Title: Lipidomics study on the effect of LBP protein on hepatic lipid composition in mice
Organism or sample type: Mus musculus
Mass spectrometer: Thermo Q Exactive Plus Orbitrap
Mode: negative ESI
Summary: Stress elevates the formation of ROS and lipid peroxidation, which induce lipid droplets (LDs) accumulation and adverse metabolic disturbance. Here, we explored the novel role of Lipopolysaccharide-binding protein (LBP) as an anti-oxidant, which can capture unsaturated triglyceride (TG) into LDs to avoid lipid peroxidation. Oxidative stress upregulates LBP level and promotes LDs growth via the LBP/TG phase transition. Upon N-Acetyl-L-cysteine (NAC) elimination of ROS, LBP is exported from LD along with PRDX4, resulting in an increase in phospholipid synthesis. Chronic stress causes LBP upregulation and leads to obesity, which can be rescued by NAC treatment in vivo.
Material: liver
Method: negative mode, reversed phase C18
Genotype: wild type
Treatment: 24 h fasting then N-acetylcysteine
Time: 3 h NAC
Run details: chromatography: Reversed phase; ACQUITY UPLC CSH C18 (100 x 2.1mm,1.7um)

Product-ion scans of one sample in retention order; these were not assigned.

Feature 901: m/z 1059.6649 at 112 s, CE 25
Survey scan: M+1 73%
{"peaks": [[80.9357, 6], [110.9384, 9], [255.2327, 84], [279.2329, 61], [301.2086, 10], [480.3091, 97], [504.3101, 100], [540.3355, 10], [564.3272, 14]]}

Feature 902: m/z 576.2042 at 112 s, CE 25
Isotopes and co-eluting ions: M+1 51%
{"peaks": [[152.9953, 47], [164.1727, 23], [301.2131, 32], [401.0541, 25], [433.2395, 28], [468.3970, 25], [540.1826, 36], [576.2026, 100]]}

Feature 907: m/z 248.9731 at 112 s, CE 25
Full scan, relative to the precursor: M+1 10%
{"peaks": [[112.9851, 1], [248.9730, 100]]}

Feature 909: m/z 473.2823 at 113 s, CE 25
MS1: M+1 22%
{"peaks": [[99.9245, 1], [115.9196, 1], [116.9278, 1], [129.1669, 1], [473.2824, 100]]}

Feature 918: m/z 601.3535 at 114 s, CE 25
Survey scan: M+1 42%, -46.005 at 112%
{"peaks": [[110.9396, 21], [207.9615, 19], [229.2655, 21], [277.1226, 100], [301.2321, 21], [485.2060, 22], [588.0533, 23]]}

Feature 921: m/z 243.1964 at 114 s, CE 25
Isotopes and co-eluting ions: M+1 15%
{"peaks": [[110.0238, 36], [140.0344, 6], [152.0345, 8], [153.0294, 4], [174.9552, 14], [197.1907, 7], [200.0561, 29], [225.1492, 6], [226.8804, 7], [243.1964, 100]]}

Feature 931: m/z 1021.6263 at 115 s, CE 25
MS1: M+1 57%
{"peaks": [[196.0368, 6], [214.0484, 6], [235.0066, 2], [285.2592, 19], [301.2303, 9], [303.2333, 5], [305.2473, 4], [328.2337, 4], [329.2486, 100], [526.2932, 78]]}

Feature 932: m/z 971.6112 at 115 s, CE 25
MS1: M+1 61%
{"peaks": [[110.9475, 2], [196.0375, 6], [228.1934, 5], [279.1983, 5], [279.2328, 82], [301.1982, 3], [301.2329, 2], [476.2783, 100]]}

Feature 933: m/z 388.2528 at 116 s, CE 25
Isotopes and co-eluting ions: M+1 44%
{"peaks": [[145.8754, 3], [182.2365, 3], [301.2358, 4], [388.2531, 100]]}

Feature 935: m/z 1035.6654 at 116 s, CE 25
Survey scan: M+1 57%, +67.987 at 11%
{"peaks": [[224.0693, 2], [255.2328, 39], [480.3096, 100], [540.3303, 8]]}

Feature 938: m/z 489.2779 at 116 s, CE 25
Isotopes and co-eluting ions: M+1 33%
{"peaks": [[283.1103, 100], [283.1469, 2]]}

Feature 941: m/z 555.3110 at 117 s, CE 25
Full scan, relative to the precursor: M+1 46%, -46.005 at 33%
{"peaks": [[130.0322, 8], [146.0812, 11], [217.1185, 8], [277.1227, 100], [285.2585, 7], [286.2621, 12], [295.2268, 12], [301.2260, 7], [329.2501, 18], [330.2516, 62]]}

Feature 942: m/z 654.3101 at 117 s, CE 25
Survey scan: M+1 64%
{"peaks": [[100.9329, 6], [115.9196, 83], [130.9832, 8], [145.8130, 4], [158.9754, 100], [226.9210, 11], [301.1993, 5], [301.2338, 8], [608.2337, 4], [628.2725, 5]]}

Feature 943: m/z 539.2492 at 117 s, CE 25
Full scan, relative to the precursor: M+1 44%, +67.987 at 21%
{"peaks": [[159.0971, 4], [224.0698, 4], [224.1323, 7], [225.0480, 7], [253.2176, 9], [254.2210, 18], [256.0332, 4], [335.1560, 12], [479.3000, 29], [493.2435, 100]]}

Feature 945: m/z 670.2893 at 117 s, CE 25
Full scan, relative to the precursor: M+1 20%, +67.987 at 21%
{"peaks": [[110.9403, 3], [128.8812, 2], [146.9602, 24], [167.9398, 2], [174.9552, 100], [180.9764, 2], [209.7758, 2], [301.2234, 3], [509.1665, 2], [613.6176, 2]]}

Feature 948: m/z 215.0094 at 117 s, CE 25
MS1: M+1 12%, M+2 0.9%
{"peaks": [[215.0094, 100], [215.0482, 1], [215.0583, 1], [215.1278, 1]]}

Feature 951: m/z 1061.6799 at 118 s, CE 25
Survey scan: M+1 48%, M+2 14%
{"peaks": [[224.0685, 3], [242.0788, 3], [255.2328, 40], [281.2127, 2], [281.2485, 73], [480.3096, 100], [480.3905, 3], [506.3250, 90], [540.3299, 9], [566.3456, 9]]}

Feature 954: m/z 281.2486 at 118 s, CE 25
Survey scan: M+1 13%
{"peaks": [[253.8588, 1], [281.2484, 100]]}

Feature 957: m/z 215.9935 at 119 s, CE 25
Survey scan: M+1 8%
{"peaks": [[144.0080, 2], [215.9931, 100]]}

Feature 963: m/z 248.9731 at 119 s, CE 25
{"peaks": [[248.9729, 100], [249.0356, 1], [249.1498, 1]]}

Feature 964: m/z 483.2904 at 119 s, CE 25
{"peaks": [[146.0814, 18], [152.9949, 10], [217.1188, 13], [223.1699, 17], [227.0327, 6], [255.2328, 80], [256.2361, 29], [257.2391, 22], [258.2417, 20], [277.1227, 100]]}

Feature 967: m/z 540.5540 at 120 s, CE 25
{"peaks": [[224.0691, 9], [242.0793, 2], [255.2328, 98], [480.3096, 100]]}

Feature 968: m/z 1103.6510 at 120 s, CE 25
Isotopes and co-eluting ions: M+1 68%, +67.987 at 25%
{"peaks": [[112.9847, 100], [168.0508, 3], [215.2174, 2], [232.8283, 2], [255.2334, 9], [301.2097, 2], [480.3108, 23], [548.2842, 3]]}

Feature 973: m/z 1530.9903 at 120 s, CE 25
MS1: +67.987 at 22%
{"peaks": [[224.0680, 2], [255.2325, 35], [480.3095, 100], [540.3298, 11]]}

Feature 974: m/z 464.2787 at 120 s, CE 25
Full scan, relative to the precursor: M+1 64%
{"peaks": [[124.9747, 3], [144.9044, 3], [196.0381, 9], [229.8933, 3], [267.2331, 100], [464.2784, 48]]}

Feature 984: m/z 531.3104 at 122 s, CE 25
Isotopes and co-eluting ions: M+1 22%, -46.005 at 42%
{"peaks": [[146.0817, 11], [217.1195, 8], [225.1864, 10], [255.2332, 10], [256.2362, 17], [277.1226, 100], [279.1205, 7], [305.2484, 25], [306.2519, 58], [481.3137, 24]]}

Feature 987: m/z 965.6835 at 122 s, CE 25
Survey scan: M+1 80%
{"peaks": [[226.7738, 5], [255.2325, 44], [256.2354, 6], [281.2482, 16], [301.2126, 5], [452.2770, 9], [453.2801, 8], [480.3093, 100], [506.3259, 8], [540.3351, 11]]}

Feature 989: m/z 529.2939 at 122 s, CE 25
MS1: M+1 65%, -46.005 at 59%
{"peaks": [[146.0815, 5], [214.0487, 4], [217.1195, 5], [223.1695, 6], [277.1227, 61], [282.1895, 6], [301.2350, 4], [304.2378, 6], [331.2635, 27], [332.2675, 100]]}

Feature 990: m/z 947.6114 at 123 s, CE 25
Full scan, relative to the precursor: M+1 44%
{"peaks": [[196.0375, 6], [255.2328, 71], [452.2784, 100]]}

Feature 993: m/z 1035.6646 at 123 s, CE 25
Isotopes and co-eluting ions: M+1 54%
{"peaks": [[224.0691, 3], [255.2327, 36], [480.3094, 100], [540.3307, 8]]}

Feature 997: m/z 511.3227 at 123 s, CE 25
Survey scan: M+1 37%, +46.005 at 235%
{"peaks": [[128.0708, 8], [130.0322, 17], [146.0815, 17], [217.1189, 14], [250.2178, 3], [251.2014, 60], [259.1122, 17], [277.1226, 100], [310.2210, 5], [321.2547, 4]]}

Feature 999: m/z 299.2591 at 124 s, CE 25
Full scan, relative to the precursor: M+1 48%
{"peaks": [[77.1053, 2], [109.9153, 2], [115.9193, 2], [116.9277, 4], [227.0169, 6], [239.0408, 3], [299.2587, 100]]}

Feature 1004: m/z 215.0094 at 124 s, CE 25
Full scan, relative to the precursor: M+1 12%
{"peaks": [[214.9598, 1], [215.0094, 100], [215.0574, 1], [215.1277, 1]]}

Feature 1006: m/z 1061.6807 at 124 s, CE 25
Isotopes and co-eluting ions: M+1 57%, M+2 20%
{"peaks": [[224.0697, 5], [255.2329, 34], [281.2485, 45], [480.3096, 96], [506.3251, 100], [540.3306, 9], [566.3471, 7]]}

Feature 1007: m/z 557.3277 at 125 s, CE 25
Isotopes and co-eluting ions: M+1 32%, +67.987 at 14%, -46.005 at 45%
{"peaks": [[130.0329, 4], [146.0812, 8], [217.1194, 6], [251.2020, 11], [259.1122, 5], [277.1228, 100], [310.2231, 4], [331.2650, 6], [332.2682, 18], [507.3261, 4]]}

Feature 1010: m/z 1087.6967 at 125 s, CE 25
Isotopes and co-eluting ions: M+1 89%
{"peaks": [[224.0704, 3], [227.0552, 2], [281.2130, 2], [281.2484, 45], [506.3250, 100], [532.3427, 2], [566.3469, 7]]}

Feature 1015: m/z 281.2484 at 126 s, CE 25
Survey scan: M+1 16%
{"peaks": [[227.1312, 1], [281.2485, 100]]}

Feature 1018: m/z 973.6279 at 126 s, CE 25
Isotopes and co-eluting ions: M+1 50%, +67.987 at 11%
{"peaks": [[196.0372, 10], [214.0483, 2], [255.2327, 74], [281.2484, 40], [452.2783, 100], [478.2939, 47]]}

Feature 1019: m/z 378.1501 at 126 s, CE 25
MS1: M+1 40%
{"peaks": [[99.9246, 28], [110.9366, 5], [116.9277, 9], [226.8011, 13], [301.2185, 9], [378.1504, 100]]}

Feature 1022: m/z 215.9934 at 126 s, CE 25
{"peaks": [[144.0079, 2], [215.9933, 100]]}

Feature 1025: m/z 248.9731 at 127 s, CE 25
{"peaks": [[248.9730, 100], [249.0352, 1], [249.1499, 1], [249.1866, 1]]}

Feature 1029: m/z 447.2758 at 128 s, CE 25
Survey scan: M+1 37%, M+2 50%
{"peaks": [[110.9483, 30], [225.0066, 27], [226.7512, 91], [231.1411, 25], [279.2325, 100], [301.2111, 40], [301.2467, 31], [349.1841, 34]]}

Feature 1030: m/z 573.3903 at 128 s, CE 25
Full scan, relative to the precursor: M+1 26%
{"peaks": [[190.1739, 4], [224.0690, 7], [231.9116, 4], [288.2925, 87], [301.2130, 5], [315.8869, 5], [513.3689, 100]]}

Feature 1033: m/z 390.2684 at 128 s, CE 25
{"peaks": [[181.9409, 1], [228.6998, 2], [238.9470, 1], [390.2684, 100]]}

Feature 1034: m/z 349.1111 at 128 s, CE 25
{"peaks": [[99.9248, 56], [100.9327, 15], [111.0453, 7], [115.9196, 93], [116.9273, 60], [161.8205, 8], [248.8603, 8], [313.8938, 12], [331.1020, 20], [349.1107, 100]]}

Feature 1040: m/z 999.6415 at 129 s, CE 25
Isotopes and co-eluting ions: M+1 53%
{"peaks": [[196.0376, 6], [255.2324, 2], [281.2485, 87], [301.2392, 3], [452.2776, 4], [478.2940, 100]]}

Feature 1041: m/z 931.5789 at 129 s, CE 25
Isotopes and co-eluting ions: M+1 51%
{"peaks": [[110.9387, 3], [196.0378, 12], [227.2007, 5], [255.2329, 74], [281.2484, 75], [301.2293, 5], [446.2052, 3], [452.2784, 100], [478.2939, 95], [635.4203, 3]]}

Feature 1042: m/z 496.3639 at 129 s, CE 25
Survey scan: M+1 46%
{"peaks": [[119.0620, 13], [243.9540, 16], [255.2319, 21], [299.2587, 27], [301.2266, 53], [307.2652, 100], [452.2781, 23], [462.1662, 15]]}

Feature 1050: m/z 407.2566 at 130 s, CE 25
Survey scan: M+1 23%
{"peaks": [[78.9579, 5], [110.9843, 13], [119.8387, 1], [167.0108, 27], [233.0618, 1], [239.2370, 8], [301.2126, 4], [375.2294, 1], [407.2565, 100]]}

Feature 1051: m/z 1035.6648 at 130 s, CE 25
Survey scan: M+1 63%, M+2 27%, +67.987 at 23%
{"peaks": [[224.0697, 3], [255.2330, 36], [301.2235, 5], [480.2298, 3], [480.3096, 100], [540.3347, 8]]}

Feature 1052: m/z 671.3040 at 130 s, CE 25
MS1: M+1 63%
{"peaks": [[110.9446, 11], [115.9197, 100], [146.9615, 8], [158.9749, 94], [174.9559, 39], [226.9891, 11], [227.0124, 27], [301.2308, 14], [380.2934, 8], [453.2784, 9]]}

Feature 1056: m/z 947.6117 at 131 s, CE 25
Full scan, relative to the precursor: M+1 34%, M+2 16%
{"peaks": [[196.0376, 5], [214.0479, 2], [255.2329, 70], [452.2786, 100]]}

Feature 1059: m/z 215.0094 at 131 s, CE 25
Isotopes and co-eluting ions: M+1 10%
{"peaks": [[215.0093, 100], [215.0484, 1], [215.0581, 1], [215.1284, 1]]}

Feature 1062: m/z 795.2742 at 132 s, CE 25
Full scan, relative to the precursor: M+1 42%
{"peaks": [[100.9325, 7], [115.9197, 100], [158.9747, 57], [236.0218, 5], [301.2031, 9], [301.2429, 7], [458.5126, 5], [472.5477, 5], [606.3738, 5], [719.6405, 5]]}

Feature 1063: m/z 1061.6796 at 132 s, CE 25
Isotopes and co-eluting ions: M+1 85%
{"peaks": [[226.8364, 6], [226.8581, 5], [255.2330, 36], [281.2485, 43], [301.2070, 4], [480.3094, 92], [506.3251, 100], [506.4103, 5], [540.3361, 8], [566.3442, 10]]}

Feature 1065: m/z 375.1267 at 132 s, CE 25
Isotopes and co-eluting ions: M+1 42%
{"peaks": [[99.9246, 88], [115.9193, 36], [116.9277, 49], [227.0139, 16], [227.0353, 7], [239.2381, 16], [267.0319, 9], [301.2298, 16], [371.0982, 7], [375.1274, 100]]}

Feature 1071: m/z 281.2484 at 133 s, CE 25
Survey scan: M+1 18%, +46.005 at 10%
{"peaks": [[281.1758, 1], [281.2485, 100]]}

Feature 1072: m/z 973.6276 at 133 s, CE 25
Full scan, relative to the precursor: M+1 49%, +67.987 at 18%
{"peaks": [[196.0377, 10], [214.0483, 3], [227.0904, 2], [255.2329, 27], [281.2485, 77], [452.2783, 39], [478.2144, 2], [478.2940, 100]]}

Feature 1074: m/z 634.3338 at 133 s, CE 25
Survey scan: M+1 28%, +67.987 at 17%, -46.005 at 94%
{"peaks": [[112.9847, 100], [138.9834, 10], [197.2415, 11], [301.2328, 16], [591.4615, 11], [594.6422, 12]]}

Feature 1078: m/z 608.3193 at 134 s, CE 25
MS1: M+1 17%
{"peaks": [[112.9847, 77], [120.8545, 9], [298.0001, 38], [531.5323, 8], [562.2469, 100]]}

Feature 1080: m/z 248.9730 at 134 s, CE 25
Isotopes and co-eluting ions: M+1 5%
{"peaks": [[248.9729, 100], [249.0355, 1], [249.1488, 1]]}

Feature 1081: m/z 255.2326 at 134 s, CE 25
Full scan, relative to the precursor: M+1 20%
{"peaks": [[110.9375, 1], [149.9297, 1], [170.1507, 1], [173.1482, 1], [193.1595, 2], [211.1316, 2], [237.1508, 1], [255.2325, 100]]}

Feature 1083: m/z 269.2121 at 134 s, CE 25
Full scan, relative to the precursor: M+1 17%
{"peaks": [[225.2220, 4], [269.2122, 100]]}

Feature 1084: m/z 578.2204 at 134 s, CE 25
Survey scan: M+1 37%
{"peaks": [[78.9579, 15], [115.0389, 22], [152.9948, 29], [196.8938, 18], [255.2323, 14], [285.9784, 15], [501.1743, 21], [518.3277, 17], [542.1967, 23], [578.2188, 100]]}

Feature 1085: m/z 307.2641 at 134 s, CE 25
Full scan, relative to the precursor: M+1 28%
{"peaks": [[226.8277, 6], [226.8505, 2], [301.2112, 4], [307.2642, 100]]}

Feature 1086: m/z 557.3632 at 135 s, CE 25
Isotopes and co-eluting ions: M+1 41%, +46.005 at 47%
{"peaks": [[130.0320, 8], [146.0817, 14], [147.0582, 4], [217.1180, 11], [227.0931, 8], [277.1229, 100], [297.2430, 9], [301.2139, 6], [332.2678, 16], [557.3610, 31]]}

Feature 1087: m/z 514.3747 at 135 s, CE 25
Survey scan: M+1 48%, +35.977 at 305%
{"peaks": [[153.0937, 9], [198.0611, 9], [219.9345, 9], [325.2749, 100], [463.0240, 9], [464.3163, 35]]}

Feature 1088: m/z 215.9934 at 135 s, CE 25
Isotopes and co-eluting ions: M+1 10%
{"peaks": [[144.0078, 2], [144.9068, 1], [215.9929, 100]]}

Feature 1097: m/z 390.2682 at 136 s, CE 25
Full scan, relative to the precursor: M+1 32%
{"peaks": [[144.8992, 1], [202.9287, 2], [227.1735, 3], [227.1953, 3], [301.2249, 4], [390.2684, 100]]}

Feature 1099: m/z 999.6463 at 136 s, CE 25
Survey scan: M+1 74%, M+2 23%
{"peaks": [[196.0379, 6], [255.2321, 4], [281.2126, 3], [281.2484, 77], [301.2067, 5], [301.2406, 3], [436.2777, 4], [452.2798, 4], [478.2939, 100], [478.3742, 3]]}

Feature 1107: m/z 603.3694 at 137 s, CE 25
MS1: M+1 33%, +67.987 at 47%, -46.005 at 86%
{"peaks": [[124.0065, 18], [140.8254, 6], [217.1193, 8], [277.1227, 100], [301.2390, 8], [345.2537, 6]]}

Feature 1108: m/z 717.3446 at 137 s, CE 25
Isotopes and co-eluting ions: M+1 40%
{"peaks": [[100.9327, 11], [110.9315, 5], [115.9197, 90], [144.8910, 5], [158.9746, 100], [215.1188, 5], [229.2704, 7], [659.7800, 5]]}

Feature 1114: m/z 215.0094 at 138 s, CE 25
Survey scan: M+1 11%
{"peaks": [[215.0093, 100], [215.0483, 1], [215.0586, 1], [215.1275, 1]]}

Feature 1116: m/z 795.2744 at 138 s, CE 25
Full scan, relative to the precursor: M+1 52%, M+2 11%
{"peaks": [[91.1158, 5], [115.9197, 100], [158.9746, 51], [196.7933, 5], [230.9587, 5], [302.0396, 5]]}

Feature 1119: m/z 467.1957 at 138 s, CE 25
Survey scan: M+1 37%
{"peaks": [[269.2479, 25], [270.2514, 58], [301.2359, 15], [341.7389, 12], [361.1328, 100]]}

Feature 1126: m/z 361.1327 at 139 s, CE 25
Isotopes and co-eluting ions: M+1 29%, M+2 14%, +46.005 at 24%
{"peaks": [[95.9354, 1], [110.9422, 1], [131.0480, 1], [221.1537, 1], [229.8616, 1], [236.1042, 1], [283.9995, 1], [293.1759, 2], [361.1326, 100]]}

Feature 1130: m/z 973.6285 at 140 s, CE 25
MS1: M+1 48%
{"peaks": [[151.0708, 5], [168.0515, 6], [255.2337, 13], [281.2484, 77], [301.2169, 16], [452.2777, 16], [478.2929, 100], [530.6129, 6]]}

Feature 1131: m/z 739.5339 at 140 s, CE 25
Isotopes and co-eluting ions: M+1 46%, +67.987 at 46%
{"peaks": [[227.2502, 7], [227.2700, 4], [279.2326, 100], [280.2357, 6], [287.2350, 4], [301.2230, 8], [303.2332, 71], [304.2350, 4], [354.8757, 4], [739.5359, 10]]}

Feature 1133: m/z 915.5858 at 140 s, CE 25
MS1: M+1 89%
{"peaks": [[196.0373, 9], [215.9036, 5], [281.2493, 37], [436.2834, 100], [478.2941, 46], [784.5361, 5]]}

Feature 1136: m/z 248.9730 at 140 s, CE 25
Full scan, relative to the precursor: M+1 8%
{"peaks": [[112.9846, 2], [248.9730, 100]]}

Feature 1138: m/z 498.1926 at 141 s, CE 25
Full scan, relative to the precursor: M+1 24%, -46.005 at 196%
{"peaks": [[99.9244, 50], [115.9196, 80], [116.9274, 23], [190.9644, 100], [230.0822, 24], [381.1737, 62], [425.1630, 63], [436.1959, 25], [453.1930, 31], [498.1961, 35]]}

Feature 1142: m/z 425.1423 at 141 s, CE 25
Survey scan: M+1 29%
{"peaks": [[99.9245, 100], [115.9198, 94], [116.9277, 32], [144.9120, 17], [172.8872, 16], [253.2154, 24], [264.9966, 17], [301.2271, 39], [425.1419, 67]]}

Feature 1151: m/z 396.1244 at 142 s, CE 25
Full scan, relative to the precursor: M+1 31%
{"peaks": [[99.9245, 84], [115.9199, 83], [116.9279, 17], [122.8390, 15], [144.9223, 30], [156.9676, 14], [257.3015, 14], [301.2001, 20], [301.2325, 25], [351.1271, 100]]}

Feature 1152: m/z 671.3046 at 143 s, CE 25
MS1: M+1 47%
{"peaks": [[112.9847, 27], [115.9196, 97], [158.9749, 100], [184.2034, 7], [229.0689, 12], [269.9509, 7], [455.6817, 9], [517.1473, 9], [624.3772, 8], [633.7946, 7]]}

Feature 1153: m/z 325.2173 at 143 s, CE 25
{"peaks": [[99.9245, 35], [110.9374, 27], [115.9199, 39], [116.9274, 100], [141.8364, 24], [168.0460, 20], [281.2279, 59], [301.2021, 39], [301.2411, 43]]}

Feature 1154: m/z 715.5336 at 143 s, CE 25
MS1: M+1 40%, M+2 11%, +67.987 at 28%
{"peaks": [[279.2328, 100], [280.2364, 5], [715.5325, 7]]}

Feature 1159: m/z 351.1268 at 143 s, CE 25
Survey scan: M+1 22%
{"peaks": [[99.9248, 29], [100.9323, 3], [115.9198, 15], [116.9275, 36], [294.0566, 1], [307.1375, 3], [333.1168, 2], [339.1272, 2], [347.0963, 2], [351.1269, 100]]}

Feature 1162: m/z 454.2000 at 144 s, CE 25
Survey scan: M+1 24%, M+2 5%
{"peaks": [[99.9247, 27], [115.9196, 50], [116.9195, 19], [116.9276, 38], [117.9275, 20], [155.9515, 25], [172.9541, 50], [173.9546, 34], [436.1922, 100], [454.1971, 23]]}

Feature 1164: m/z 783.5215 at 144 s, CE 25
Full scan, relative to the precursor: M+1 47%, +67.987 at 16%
{"peaks": [[279.2328, 100], [280.2362, 5], [403.1792, 2], [715.5338, 26], [783.5151, 4]]}

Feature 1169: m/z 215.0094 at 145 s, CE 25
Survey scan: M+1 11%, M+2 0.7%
{"peaks": [[214.9609, 1], [214.9701, 1], [215.0092, 100], [215.0480, 1], [215.0587, 1], [215.1268, 1]]}

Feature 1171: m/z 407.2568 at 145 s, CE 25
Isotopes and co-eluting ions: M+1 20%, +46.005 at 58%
{"peaks": [[78.9578, 6], [110.9843, 12], [136.0972, 2], [167.0108, 26], [226.9808, 5], [239.2388, 8], [291.8924, 2], [301.2241, 4], [375.2315, 3], [407.2567, 100]]}

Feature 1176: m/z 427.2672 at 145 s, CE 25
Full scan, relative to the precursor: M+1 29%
{"peaks": [[92.0186, 60], [115.9194, 100], [144.9063, 87], [227.9515, 90], [227.9740, 86], [301.2125, 92], [306.9676, 78], [375.3920, 66]]}

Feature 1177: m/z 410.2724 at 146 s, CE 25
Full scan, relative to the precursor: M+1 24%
{"peaks": [[148.0429, 18], [277.9767, 3], [362.2693, 9], [410.2769, 100]]}

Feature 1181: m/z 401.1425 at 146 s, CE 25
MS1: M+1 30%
{"peaks": [[99.9247, 100], [100.9324, 6], [115.9197, 59], [116.9275, 50], [235.0057, 4], [253.0168, 8], [266.0247, 4], [383.1324, 8], [397.1114, 11], [401.1425, 76]]}

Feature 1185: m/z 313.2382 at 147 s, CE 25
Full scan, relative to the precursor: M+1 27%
{"peaks": [[75.0075, 100], [110.9468, 9], [167.0590, 6], [255.2325, 40], [313.2356, 82]]}

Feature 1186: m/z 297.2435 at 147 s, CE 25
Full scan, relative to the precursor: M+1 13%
{"peaks": [[249.2093, 3], [297.2432, 100]]}

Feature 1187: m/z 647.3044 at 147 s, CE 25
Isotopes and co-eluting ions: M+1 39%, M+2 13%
{"peaks": [[99.9249, 2], [100.9323, 10], [107.0200, 2], [115.9196, 100], [116.9275, 3], [158.9746, 99], [227.1774, 4], [227.1992, 3], [301.2092, 2], [511.2953, 4]]}

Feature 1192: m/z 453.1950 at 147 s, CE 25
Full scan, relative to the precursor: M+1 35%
{"peaks": [[99.9247, 23], [100.9325, 8], [115.9197, 100], [116.9275, 54], [117.9355, 15], [172.9541, 80], [255.2324, 14], [256.2360, 40], [279.2334, 8], [453.1946, 25]]}

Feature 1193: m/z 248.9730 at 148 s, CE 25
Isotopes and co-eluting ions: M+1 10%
{"peaks": [[112.9846, 3], [227.1129, 1], [248.9730, 100]]}

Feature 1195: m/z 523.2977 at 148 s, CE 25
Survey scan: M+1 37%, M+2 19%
{"peaks": [[83.8786, 3], [96.0638, 2], [217.1188, 5], [227.2007, 4], [235.9582, 3], [265.8539, 3], [277.1224, 100], [286.2208, 4], [523.2958, 16]]}
